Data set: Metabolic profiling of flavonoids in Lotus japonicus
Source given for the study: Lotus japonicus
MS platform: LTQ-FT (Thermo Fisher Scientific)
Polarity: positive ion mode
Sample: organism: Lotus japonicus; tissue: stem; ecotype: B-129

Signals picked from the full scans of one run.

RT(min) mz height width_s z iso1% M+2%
16.46 235.180 1.3e4 36 - - -
16.46 817.987 1.0e4 6 - - -
16.48 308.000 1.3e4 6 1 17 105
16.50 270.094 2.9e4 4 1 8 -
16.50 609.267 1.9e4 74 1 35 -
16.50 265.139 1.5e4 4 - - -
16.51 249.206 1.1e4 8 - - -
16.53 506.203 9.6e3 10 2 46 -
16.55 549.137 8.8e3 8 - - -
16.57 538.127 2.9e4 9 1 20 -
16.57 265.139 2.7e4 5 - - -
16.57 309.997 1.5e4 11 1 18 -
16.57 308.000 1.2e4 13 - - -
16.57 517.191 8.8e3 7 - - -
16.57 522.168 8.2e3 10 2 43 -
16.58 527.173 2.0e4 10 2 69 -
16.58 402.622 1.4e4 11 - - -
16.58 390.634 9.0e3 10 1 40 -
16.58 521.679 8.8e3 8 - - -
16.60 398.625 3.0e4 11 2 32 -
16.60 548.130 2.4e4 12 1 29 -
16.60 514.182 2.0e4 11 2 36 -
16.60 410.165 1.5e4 8 - - -
16.60 539.182 1.2e4 11 1 34 -
16.60 257.096 1.1e4 10 - - -
16.60 403.621 9.0e3 11 2 48 -
16.60 512.245 8.7e3 9 - - -
16.60 766.281 8.6e3 11 - - -
16.63 529.197 8.7e3 6 - - -
16.66 579.170 1.1e4 16 - - -
16.70 286.128 2.6e4 8 - - -
16.70 816.984 2.3e4 9 1 39 65
16.71 253.116 9.4e3 7 - - -
16.73 378.035 2.0e4 46 - - -
16.73 271.188 1.1e4 9 - - -
16.75 483.242 3.4e4 8 1 19 -
16.76 309.997 1.2e4 14 - - -
16.76 231.134 9.0e3 8 - - -
16.85 235.180 1.1e4 25 - - -
16.87 336.311 1.9e4 9 1 22 -
16.89 1188.798 1.3e4 10 1 69 -
16.93 812.989 9.4e3 28 - - -
17.04 376.038 1.9e4 37 - - -
17.06 271.188 1.1e4 9 1 20 -
17.10 796.271 2.3e4 20 1 35 10
17.10 801.226 1.9e4 20 1 33 -
17.12 249.206 1.2e4 29 1 15 -
17.15 309.997 1.4e4 18 - - -
17.17 271.188 1.3e4 13 1 17 -
17.23 309.997 1.1e4 4 - - -
17.27 249.206 1.2e4 6 1 16 -
17.32 308.000 1.4e4 16 - - -
17.34 883.207 1.4e4 22 - - -
17.36 271.188 1.3e4 23 - - -
17.38 444.147 1.3e4 16 1 22 -
17.38 249.206 1.2e4 19 1 23 -
17.38 439.192 1.1e4 13 1 19 -
17.39 884.210 8.3e3 23 1 28 -
17.43 309.997 1.4e4 12 - - -
17.43 308.000 1.3e4 12 - - -
17.62 308.000 1.5e4 6 - - -
17.68 309.997 1.4e4 25 - - -
17.71 249.206 1.3e4 25 1 18 -
17.81 271.188 1.3e4 21 - - -
17.85 376.038 1.8e4 30 - - -
17.85 235.180 1.4e4 59 - - -
17.85 308.000 1.3e4 14 1 15 -
17.88 611.139 1.5e4 18 1 34 -
17.97 309.997 1.6e4 7 - - -
17.97 883.207 1.3e4 23 1 65 -
17.99 308.000 1.4e4 11 - - -
18.01 550.209 2.7e4 6 2 57 -
18.01 576.161 1.3e4 9 1 30 -
18.01 540.946 9.0e3 154 3 53 -
18.02 419.648 1.6e4 8 2 51 -
18.02 554.206 1.6e4 6 2 63 -
18.02 540.276 1.6e4 8 1 31 -
18.02 439.192 1.2e4 13 1 16 -
18.02 423.646 1.1e4 7 2 46 -
18.02 607.202 1.0e4 10 1 22 -
18.02 549.705 8.1e3 6 - - -
18.04 411.662 3.0e4 9 2 35 -
18.04 376.038 2.3e4 28 - - -
18.04 444.147 1.6e4 17 - - -
18.04 284.107 1.1e4 5 - - -
18.04 567.214 8.5e3 10 - - -
18.04 1118.720 8.4e3 177 1 74 -
18.07 309.997 1.6e4 9 - - -
18.09 249.206 1.3e4 11 - - -
18.13 308.000 1.5e4 11 - - -
18.14 271.188 1.3e4 9 - - -
18.14 249.206 1.2e4 5 - - -
18.16 235.180 1.4e4 21 1 21 -
18.18 1123.632 1.1e4 346 - - -
18.18 561.839 8.6e3 317 - - -
18.23 309.998 1.3e4 15 1 16 -
18.23 603.170 8.9e3 12 - - -
18.25 277.139 1.9e4 6 1 13 -
18.25 416.625 1.9e4 6 - - -
18.25 543.216 1.6e4 9 1 25 -
18.25 540.612 1.1e4 63 - - -
18.25 420.622 1.0e4 7 2 42 -
18.26 546.178 3.5e4 6 2 48 -
18.26 408.639 3.2e4 7 2 42 -
18.26 550.175 2.0e4 7 2 55 -
18.26 551.173 1.2e4 6 2 49 -
18.28 545.674 1.2e4 5 - - -
18.28 563.182 9.2e3 8 1 27 -
18.30 427.207 2.2e4 7 1 22 -
18.30 499.164 9.6e3 7 2 38 -
18.30 235.180 8.5e3 8 - - -
18.31 212.596 1.2e4 7 2 20 -
18.31 212.596 1.2e4 10 2 21 -
18.33 425.186 2.6e4 10 1 25 9
18.33 552.143 1.0e4 12 - - -
18.33 620.731 8.9e3 6 2 51 -
18.36 714.234 1.2e4 11 1 36 -
18.38 372.238 1.0e4 19 - - -
18.38 685.281 1.0e4 9 1 48 -
18.38 558.157 9.6e3 13 - - -
18.42 628.217 1.5e4 13 1 35 -
18.43 415.288 1.1e4 21 - - -
18.43 550.163 8.6e3 11 - - -
18.47 342.116 1.6e4 30 - - -
18.52 485.213 1.6e4 22 - - -
18.55 1310.438 2.2e4 11 1 61 20
18.55 1139.650 1.0e4 25 - - -
18.55 249.206 9.7e3 19 - - -
18.61 271.188 1.0e4 11 - - -
18.66 818.981 1.1e4 26 - - -
18.68 814.987 2.0e4 28 1 31 99
18.68 709.211 1.3e4 6 1 25 -
18.69 235.180 9.6e3 15 - - -
18.69 293.622 9.0e3 7 2 21 -
18.71 460.121 1.2e4 13 - - -
18.71 589.260 1.1e4 18 1 26 -
18.75 444.141 9.1e3 6 1 17 16
18.75 439.186 8.8e3 8 1 23 -
18.76 308.000 1.4e4 25 1 15 -
18.76 235.180 1.3e4 18 - - -
18.76 271.188 1.2e4 15 - - -
18.78 249.206 1.2e4 18 - - -
18.80 427.207 8.9e3 13 1 27 -
18.89 284.110 2.9e4 14 - - -
18.89 1125.682 2.3e4 313 - - -
18.89 279.155 2.0e4 6 1 19 -
18.91 545.231 2.0e4 9 1 24 -
18.91 523.249 1.5e4 9 1 23 -
18.94 279.155 2.1e4 7 1 18 -
18.94 308.000 1.5e4 6 - - -
18.96 410.654 1.3e4 6 2 25 -
18.99 308.000 1.7e4 10 1 14 87
18.99 304.640 1.2e4 59 - - -
18.99 417.633 9.4e3 8 - - -
19.01 521.234 2.7e4 11 1 25 -
19.01 539.701 2.1e4 6 2 80 -
19.01 409.647 2.1e4 7 2 36 -
19.01 551.181 8.8e3 18 - - -
19.02 543.216 2.7e4 9 1 28 -
19.02 378.035 2.1e4 59 - - -
19.02 547.185 2.0e4 7 2 43 -
19.02 249.206 1.2e4 9 - - -
19.04 811.918 1.4e4 34 - - -
19.06 260.113 9.2e3 7 2 22 -
19.07 283.098 1.9e4 3 - - -
19.07 466.130 8.3e3 9 - - -
19.09 536.245 3.6e4 21 - - -
19.09 563.182 2.5e4 20 - - -
19.09 417.127 2.2e4 20 - - -
19.09 269.095 1.9e4 8 - - -
19.09 278.142 1.6e4 7 - - -
19.09 581.139 1.2e4 14 - - -
19.10 572.129 2.2e4 22 - - -
19.10 538.683 1.7e4 19 - - -
19.10 546.167 1.5e4 18 - - -
19.12 409.141 3.1e4 22 - - -
19.12 422.165 2.7e4 17 1 21 -
19.12 298.068 2.4e4 9 - - -
19.12 530.203 1.8e4 18 - - -
19.12 675.730 1.3e4 9 - - -
19.12 260.113 1.3e4 16 - - -
19.12 422.122 1.2e4 17 - - -
19.12 425.192 9.1e3 17 - - -
19.14 441.208 1.5e4 10 - - -
19.14 259.609 1.2e4 10 - - -
19.14 545.180 1.2e4 9 - - -
19.15 270.600 1.8e4 19 - - -
19.15 668.747 1.6e4 19 - - -
19.15 537.248 1.1e4 19 - - -
19.15 547.680 1.0e4 13 - - -
19.15 540.612 1.0e4 10 - - -
19.15 269.348 8.8e3 11 - - -
19.15 273.090 8.2e3 11 - - -
19.17 552.172 2.3e4 19 1 23 -
19.17 309.997 1.2e4 4 - - -
19.17 269.347 9.8e3 17 - - -
19.17 557.174 9.7e3 9 - - -
19.17 439.192 9.6e3 22 - - -
19.17 550.164 8.5e3 18 - - -
19.18 420.143 1.8e4 49 - - -
